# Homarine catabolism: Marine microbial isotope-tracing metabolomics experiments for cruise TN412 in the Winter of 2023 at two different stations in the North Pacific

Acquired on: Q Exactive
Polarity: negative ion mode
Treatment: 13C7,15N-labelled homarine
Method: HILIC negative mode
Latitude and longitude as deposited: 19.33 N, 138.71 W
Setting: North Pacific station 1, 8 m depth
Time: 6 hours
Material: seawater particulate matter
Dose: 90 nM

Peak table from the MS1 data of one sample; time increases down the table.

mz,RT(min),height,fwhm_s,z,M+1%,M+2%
85.028,2.45,1.7e5,56,-,-,-
61.027,2.46,6.7e4,17,-,-,-
209.045,2.48,4.2e4,14,-,-,-
246.930,2.49,8.6e4,35,-,-,-
61.017,2.49,8.4e4,9,-,-,-
76.990,2.49,5.6e4,61,-,-,-
283.630,2.49,4.5e4,106,-,-,-
143.035,2.49,4.2e4,6,-,-,-
148.070,2.51,4.7e4,6,-,-,-
178.073,2.51,4.3e4,10,-,-,-
159.030,2.54,5.3e4,9,-,-,-
237.089,2.54,4.9e4,17,-,-,-
265.130,2.55,6.0e4,12,-,-,-
125.071,2.57,4.9e4,12,-,-,-
61.037,2.57,4.4e4,6,-,-,-
95.975,2.57,4.2e4,12,-,-,-
80.916,2.62,5.2e4,34,-,-,-
164.899,2.63,4.1e4,8,-,-,-
101.023,2.65,4.9e4,36,-,-,-
80.964,2.66,4.6e5,28,-,-,-
162.902,2.66,6.9e4,9,-,-,-
115.050,2.66,5.1e4,21,-,-,-
147.055,2.66,4.7e4,7,-,-,-
214.080,2.68,1.8e5,72,-,-,-
76.987,2.68,1.7e5,6,-,-,-
117.020,2.68,6.5e4,8,-,-,-
199.170,2.68,4.8e4,28,-,-,-
180.077,2.68,4.8e4,18,-,-,-
337.906,2.68,4.5e4,14,-,-,-
123.938,2.68,4.2e4,17,-,-,-
87.044,2.69,2.8e5,111,-,-,-
90.970,2.69,4.7e4,23,-,-,-
138.030,2.71,7.4e4,30,-,-,-
61.017,2.74,2.2e5,10,-,-,-
88.039,2.74,5.8e4,40,-,-,-
146.965,2.75,1.0e5,33,-,-,-
61.018,2.77,1.3e5,5,-,-,-
176.093,2.77,4.8e4,27,-,-,-
119.048,2.77,4.7e4,17,-,-,-
137.054,2.77,4.3e4,10,-,-,-
201.078,2.80,1.1e5,15,-,-,-
243.100,2.80,7.7e4,75,-,-,-
200.057,2.80,5.7e4,44,-,-,-
80.916,2.80,4.9e4,6,-,-,-
188.057,2.81,6.7e4,28,-,-,-
129.055,2.83,4.4e4,38,-,-,-
179.057,2.86,1.2e5,5,-,-,-
137.046,2.86,1.1e5,8,-,-,-
178.061,2.86,8.9e4,13,-,-,-
117.020,2.86,8.0e4,10,-,-,-
193.073,2.86,7.9e4,13,-,-,-
201.089,2.86,7.5e4,13,-,-,-
110.024,2.86,7.1e4,17,-,-,-
151.050,2.86,7.0e4,20,-,-,-
146.054,2.86,6.8e4,33,-,-,-
137.071,2.86,6.7e4,40,-,-,-
94.003,2.86,6.5e4,40,-,-,-
215.104,2.86,5.9e4,7,-,-,-
199.062,2.86,5.6e4,21,-,-,-
312.012,2.86,5.6e4,94,-,-,-
112.050,2.86,5.5e4,17,-,-,-
139.062,2.86,5.4e4,48,-,-,-
149.054,2.86,5.1e4,17,-,-,-
108.032,2.86,5.0e4,7,-,-,-
197.083,2.86,4.3e4,11,-,-,-
75.993,2.86,4.1e4,16,-,-,-
337.906,2.89,1.0e5,25,-,-,-
213.089,2.91,1.4e5,13,-,-,-
166.062,2.91,9.1e4,13,-,-,-
147.055,2.91,6.5e4,16,-,-,-
229.084,2.91,6.4e4,30,-,-,-
147.030,2.91,6.0e4,38,-,-,-
237.089,2.91,5.9e4,33,-,-,-
131.043,2.91,5.2e4,9,-,-,-
143.035,2.91,5.2e4,17,-,-,-
146.046,2.91,4.8e4,18,-,-,-
215.093,2.91,4.5e4,13,-,-,-
61.036,2.92,7.2e4,45,-,-,-
122.035,2.94,3.9e5,15,-,-,-
176.057,2.94,6.0e4,38,-,-,-
116.933,2.94,5.9e4,19,-,-,-
205.073,2.94,5.5e4,22,-,-,-
112.039,2.94,5.2e4,28,-,-,-
154.061,2.94,5.2e4,17,-,-,-
80.916,2.94,4.5e4,4,-,-,-
111.055,2.95,3.6e5,28,-,-,-
61.027,2.95,7.1e4,17,-,-,-
85.040,2.95,6.0e4,9,-,-,-
109.010,2.95,6.0e4,14,-,-,-
158.054,2.95,5.2e4,14,-,-,-
187.098,2.95,4.2e4,11,-,-,-
214.081,2.97,1.8e5,7,-,-,-
114.935,2.97,1.2e5,25,-,-,-
334.896,2.97,6.6e4,43,-,-,-
170.996,2.98,4.8e4,28,-,-,-
122.035,3.01,3.3e5,9,-,-,-
159.030,3.01,4.4e4,29,-,-,-
164.065,3.01,4.2e4,17,-,-,-
473.283,3.07,6.0e4,28,-,-,-
115.050,3.07,6.0e4,17,-,-,-
125.071,3.07,6.0e4,66,-,-,-
189.089,3.07,5.0e4,19,-,-,-
191.057,3.07,4.7e4,36,-,-,-
72.992,3.07,4.3e4,9,-,-,-
80.964,3.11,3.8e5,37,-,-,-
131.060,3.11,4.5e4,15,-,-,-
61.017,3.12,1.7e5,5,-,-,-
400.868,3.14,4.5e4,8,-,-,-
157.011,3.14,4.4e4,10,-,-,-
84.950,3.14,4.3e4,15,-,-,-
135.970,3.15,7.1e4,37,-,-,-
124.990,3.18,4.1e5,12,-,-,-
96.959,3.18,2.5e5,13,-,-,-
61.001,3.18,2.3e5,7,-,-,-
146.046,3.18,4.8e4,13,-,-,-
148.070,3.18,4.3e4,17,-,-,-
122.035,3.20,2.3e5,4,-,-,-
241.084,3.21,5.7e4,28,-,-,-
148.112,3.21,4.6e4,29,-,-,-
215.093,3.21,4.3e4,14,-,-,-
115.003,3.23,4.7e4,78,-,-,-
61.001,3.26,3.9e5,51,-,-,-
213.074,3.26,1.9e5,26,-,-,-
218.105,3.26,7.7e4,8,-,-,-
119.048,3.26,7.4e4,10,-,-,-
179.057,3.26,6.9e4,40,-,-,-
152.082,3.26,5.0e4,16,-,-,-
73.016,3.26,4.3e4,8,-,-,-
90.970,3.26,4.2e4,10,-,-,-
151.050,3.27,4.9e4,25,-,-,-
122.035,3.29,3.0e5,7,-,-,-
72.992,3.29,4.7e4,13,-,-,-
121.028,3.32,1.9e5,43,-,-,-
101.023,3.33,4.5e4,87,-,-,-
129.091,3.35,5.8e4,73,-,-,-
148.112,3.37,4.4e4,7,-,-,-
114.935,3.38,8.7e4,50,-,-,-
189.089,3.38,5.6e4,19,-,-,-
200.057,3.38,4.9e4,5,-,-,-
110.024,3.38,4.9e4,72,-,-,-
164.065,3.38,4.6e4,51,-,-,-
83.043,3.40,5.2e4,13,-,-,-
146.046,3.40,4.1e4,8,-,-,-
242.105,3.41,5.1e4,34,-,-,-
160.070,3.41,4.9e4,12,-,-,-
127.003,3.41,4.2e4,16,-,-,-
95.975,3.43,4.5e4,27,-,-,-
104.024,3.44,1.8e5,4,-,-,-
98.035,3.44,1.6e5,9,-,-,-
94.040,3.44,1.1e5,6,-,-,-
117.020,3.44,8.6e4,6,-,-,-
94.003,3.44,7.6e4,23,-,-,-
93.028,3.44,6.4e4,9,-,-,-
149.054,3.44,5.8e4,14,-,-,-
154.061,3.44,5.6e4,27,-,-,-
112.039,3.44,5.6e4,14,-,-,-
141.066,3.44,4.9e4,35,-,-,-
229.084,3.44,4.8e4,31,-,-,-
61.017,3.46,1.0e5,15,-,-,-
158.035,3.46,4.8e4,54,-,-,-
155.035,3.47,7.6e4,30,-,-,-
215.094,3.47,4.5e4,5,-,-,-
137.071,3.50,4.6e4,12,-,-,-
176.057,3.50,4.4e4,14,-,-,-
186.113,3.52,5.1e4,23,-,-,-
293.176,3.53,6.9e4,85,-,-,-
157.011,3.55,4.3e4,17,-,-,-
200.057,3.59,5.5e4,21,-,-,-
170.046,3.59,4.4e4,16,-,-,-
139.062,3.63,4.5e4,26,-,-,-
117.019,3.63,4.2e4,5,-,-,-
61.005,3.64,4.4e4,5,-,-,-
249.970,3.67,1.6e5,85,-,-,-
61.027,3.67,7.7e4,73,-,-,-
84.019,3.69,1.4e5,11,-,-,-
166.061,3.69,1.1e5,17,-,-,-
138.030,3.69,8.0e4,10,-,-,-
191.057,3.69,7.6e4,33,-,-,-
119.035,3.69,7.0e4,44,-,-,-
227.104,3.69,6.2e4,55,-,-,-
187.073,3.69,6.1e4,60,-,-,-
147.056,3.69,6.1e4,29,-,-,-
193.073,3.69,5.8e4,45,-,-,-
72.992,3.69,5.7e4,7,-,-,-
176.057,3.69,5.2e4,23,-,-,-
212.132,3.69,4.8e4,62,-,-,-
152.082,3.69,4.2e4,9,-,-,-
180.077,3.69,4.2e4,15,-,-,-
143.035,3.73,9.7e4,6,-,-,-
146.054,3.73,8.9e4,19,-,-,-
146.046,3.73,6.2e4,8,-,-,-
218.105,3.73,6.0e4,16,-,-,-
189.089,3.73,5.1e4,17,-,-,-
197.083,3.73,5.0e4,14,-,-,-
148.112,3.73,4.7e4,41,-,-,-
178.073,3.73,4.7e4,15,-,-,-
116.024,3.75,1.8e5,15,-,-,-
188.057,3.75,7.7e4,11,-,-,-
117.019,3.75,7.0e4,12,-,-,-
159.030,3.75,5.8e4,17,-,-,-
76.003,3.75,5.7e4,7,-,-,-
224.094,3.75,5.6e4,10,-,-,-
134.054,3.75,5.3e4,17,-,-,-
134.046,3.75,5.2e4,10,-,-,-
151.050,3.75,5.2e4,9,-,-,-
137.071,3.75,5.1e4,6,-,-,-
119.048,3.75,4.9e4,29,-,-,-
199.062,3.75,4.9e4,19,-,-,-
251.105,3.75,4.7e4,9,-,-,-
137.054,3.75,4.5e4,10,-,-,-
196.910,3.76,4.8e4,8,-,-,-
241.084,3.78,5.0e4,7,-,-,-
201.089,3.81,5.9e4,24,-,-,-
133.991,3.82,1.1e5,15,-,-,-
61.017,3.84,1.5e5,22,-,-,-
211.278,3.90,4.6e4,58,-,-,-
215.009,3.96,5.2e4,24,-,-,-
121.051,3.98,4.7e5,5,-,-,-
211.073,3.98,5.4e4,18,-,-,-
212.132,3.99,4.7e4,21,-,-,-
242.105,3.99,4.6e4,6,-,-,-
311.169,4.01,4.9e4,20,-,-,-
87.044,4.02,3.0e5,304,-,-,-
117.020,4.02,5.7e4,17,-,-,-
129.055,4.02,5.6e4,88,-,-,-
171.138,4.02,4.9e4,35,-,-,-
61.017,4.05,1.4e5,13,-,-,-
176.082,4.05,6.9e4,36,-,-,-
122.054,4.05,6.0e4,6,-,-,-
237.089,4.05,5.9e4,17,-,-,-
119.035,4.05,5.5e4,17,-,-,-
238.128,4.05,5.1e4,9,-,-,-
191.057,4.05,5.0e4,28,-,-,-
61.001,4.07,2.3e5,13,-,-,-
61.036,4.07,7.0e4,23,-,-,-
76.987,4.08,2.2e5,6,-,-,-
85.040,4.08,4.8e4,12,-,-,-
93.028,4.08,4.5e4,23,-,-,-
141.066,4.08,4.5e4,7,-,-,-
137.054,4.08,4.5e4,18,-,-,-
136.990,4.10,7.1e4,17,-,-,-
176.057,4.10,4.6e4,23,-,-,-
246.930,4.15,7.5e4,55,-,-,-
213.089,4.16,1.2e5,20,-,-,-
166.062,4.16,7.5e4,16,-,-,-
146.046,4.16,6.3e4,16,-,-,-
205.073,4.16,6.3e4,22,-,-,-
293.176,4.16,5.6e4,74,-,-,-
119.043,4.16,5.1e4,12,-,-,-
255.100,4.16,5.1e4,10,-,-,-
112.039,4.16,5.0e4,40,-,-,-
187.081,4.16,4.7e4,20,-,-,-
147.056,4.16,4.6e4,13,-,-,-
124.059,4.16,4.3e4,26,-,-,-
242.105,4.16,4.2e4,18,-,-,-
93.045,4.18,3.2e5,34,-,-,-
178.062,4.18,6.9e4,31,-,-,-
218.105,4.19,5.6e4,22,-,-,-
186.113,4.19,4.8e4,35,-,-,-
138.038,4.19,4.3e4,11,-,-,-
80.916,4.21,4.4e4,26,-,-,-
61.027,4.22,7.3e4,12,-,-,-
61.036,4.22,6.9e4,4,-,-,-
112.051,4.24,4.9e4,35,-,-,-
82.953,4.24,4.9e4,6,-,-,-
224.094,4.25,4.6e4,23,-,-,-
176.046,4.25,4.3e4,12,-,-,-
135.970,4.27,6.2e4,35,-,-,-
179.057,4.28,5.1e4,22,-,-,-
95.975,4.28,4.3e4,54,-,-,-
233.067,4.30,1.1e5,37,-,-,-
61.004,4.30,5.6e4,15,-,-,-
146.046,4.30,4.9e4,5,-,-,-
157.011,4.30,4.6e4,14,-,-,-
312.012,4.31,5.3e4,27,-,-,-
110.071,4.31,4.1e4,9,-,-,-
213.074,4.33,1.7e5,7,-,-,-
137.071,4.33,6.1e4,12,-,-,-
61.036,4.33,5.9e4,28,-,-,-
211.073,4.34,6.9e4,8,-,-,-
131.043,4.34,5.5e4,15,-,-,-
187.098,4.34,5.1e4,21,-,-,-
180.077,4.34,4.3e4,6,-,-,-
158.035,4.34,4.1e4,10,-,-,-
143.035,4.36,5.4e4,20,-,-,-
237.089,4.36,5.0e4,27,-,-,-
187.073,4.39,4.3e4,11,-,-,-
159.030,4.41,4.8e4,23,-,-,-
199.170,4.42,5.5e4,72,-,-,-
238.128,4.45,4.1e4,29,-,-,-
94.003,4.48,5.6e4,51,-,-,-
124.059,4.48,4.9e4,7,-,-,-
61.001,4.51,3.5e5,4,-,-,-
61.017,4.51,1.0e5,12,-,-,-
90.970,4.53,4.3e4,12,-,-,-
61.001,4.54,4.1e5,32,-,-,-
212.132,4.54,5.5e4,311,-,-,-
473.283,4.56,5.3e4,62,-,-,-
160.972,4.56,4.4e4,7,-,-,-
110.975,4.59,2.8e5,12,-,-,-
116.933,4.59,4.1e4,8,-,-,-
199.098,4.61,4.4e4,8,-,-,-
61.001,4.64,3.0e5,7,-,-,-
61.027,4.65,6.5e4,29,-,-,-
166.957,4.65,4.6e4,6,-,-,-
93.028,4.65,4.4e4,8,-,-,-
178.061,4.67,6.6e4,13,-,-,-
199.062,4.67,4.2e4,12,-,-,-
176.093,4.68,5.3e4,45,-,-,-
96.044,4.68,5.2e4,70,-,-,-
171.138,4.68,4.2e4,19,-,-,-
172.070,4.70,4.8e4,6,-,-,-
158.035,4.70,4.7e4,30,-,-,-
115.003,4.70,4.3e4,18,-,-,-
61.017,4.71,1.2e5,8,-,-,-
134.054,4.71,4.4e4,27,-,-,-
134.046,4.73,6.0e4,6,-,-,-
84.950,4.74,2.2e5,11,-,-,-
164.057,4.74,4.8e4,16,-,-,-
108.044,4.76,4.3e4,61,-,-,-
61.017,4.77,2.3e5,5,-,-,-
179.057,4.77,6.0e4,42,-,-,-
242.105,4.77,5.8e4,10,-,-,-
139.061,4.77,5.3e4,11,-,-,-
112.039,4.77,5.2e4,18,-,-,-
215.069,4.77,4.2e4,7,-,-,-
85.028,4.79,1.8e5,272,-,-,-
141.001,4.79,9.0e4,26,-,-,-
142.040,4.79,8.9e4,36,-,-,-
103.029,4.79,4.2e4,21,-,-,-
160.062,4.80,1.7e5,17,-,-,-
94.029,4.80,1.2e5,41,-,-,-
92.032,4.80,1.2e5,19,-,-,-
151.062,4.80,1.1e5,7,-,-,-
166.062,4.80,8.6e4,31,-,-,-
125.071,4.80,6.8e4,32,-,-,-
73.016,4.80,6.2e4,12,-,-,-
218.105,4.80,6.1e4,6,-,-,-
124.059,4.80,6.0e4,7,-,-,-
115.050,4.80,5.8e4,66,-,-,-
224.094,4.80,5.4e4,10,-,-,-
72.992,4.80,5.3e4,46,-,-,-
154.061,4.80,4.9e4,29,-,-,-
97.003,4.80,4.9e4,14,-,-,-
76.003,4.80,4.6e4,20,-,-,-
160.070,4.80,4.4e4,11,-,-,-
110.071,4.80,4.4e4,17,-,-,-
151.039,4.83,5.3e4,35,-,-,-
246.930,4.83,4.6e4,26,-,-,-
149.071,4.83,4.3e4,16,-,-,-
223.074,4.85,4.5e4,7,-,-,-
215.009,4.85,4.5e4,11,-,-,-
134.046,4.87,1.3e5,7,-,-,-
61.036,4.87,5.6e4,8,-,-,-
157.011,4.88,4.4e4,42,-,-,-
134.046,4.91,1.8e5,5,-,-,-
61.004,4.91,6.4e4,13,-,-,-
158.054,4.91,5.2e4,14,-,-,-
119.048,4.91,5.1e4,24,-,-,-
126.030,4.91,4.4e4,10,-,-,-
61.017,4.93,1.8e5,11,-,-,-
93.019,4.93,4.3e4,8,-,-,-
211.278,4.93,4.2e4,21,-,-,-
155.001,4.94,1.2e5,15,-,-,-
83.043,4.96,5.1e4,17,-,-,-
164.057,4.96,4.5e4,7,-,-,-
103.039,4.97,8.2e4,32,-,-,-
237.089,4.97,6.3e4,60,-,-,-
473.283,4.97,4.7e4,20,-,-,-
294.904,4.99,5.6e4,6,-,-,-
229.084,5.00,7.1e4,36,-,-,-
242.105,5.00,6.8e4,11,-,-,-
312.012,5.00,5.1e4,25,-,-,-
141.066,5.00,4.4e4,25,-,-,-
134.046,5.02,2.3e5,4,-,-,-
73.016,5.02,7.3e4,17,-,-,-
101.023,5.02,5.4e4,65,-,-,-
311.169,5.02,4.4e4,7,-,-,-
187.073,5.03,8.3e4,26,-,-,-
138.030,5.03,6.9e4,10,-,-,-
266.116,5.03,4.8e4,9,-,-,-
128.034,5.03,4.6e4,10,-,-,-
90.009,5.05,3.2e5,29,-,-,-
108.019,5.05,2.3e5,38,-,-,-
89.013,5.05,2.3e5,34,-,-,-
116.024,5.05,2.1e5,64,-,-,-
146.035,5.05,1.4e5,21,-,-,-
119.024,5.05,1.4e5,26,-,-,-
107.037,5.05,1.3e5,35,-,-,-
191.093,5.05,1.2e5,23,-,-,-
104.024,5.05,1.1e5,6,-,-,-
159.030,5.05,6.5e4,16,-,-,-
224.094,5.05,6.0e4,8,-,-,-
197.083,5.05,5.9e4,29,-,-,-
164.065,5.05,4.9e4,33,-,-,-
252.100,5.05,4.4e4,15,-,-,-
111.055,5.06,4.4e5,55,-,-,-
124.051,5.06,4.3e5,49,-,-,-
122.035,5.06,4.0e5,52,-,-,-
138.066,5.06,3.3e5,81,-,-,-
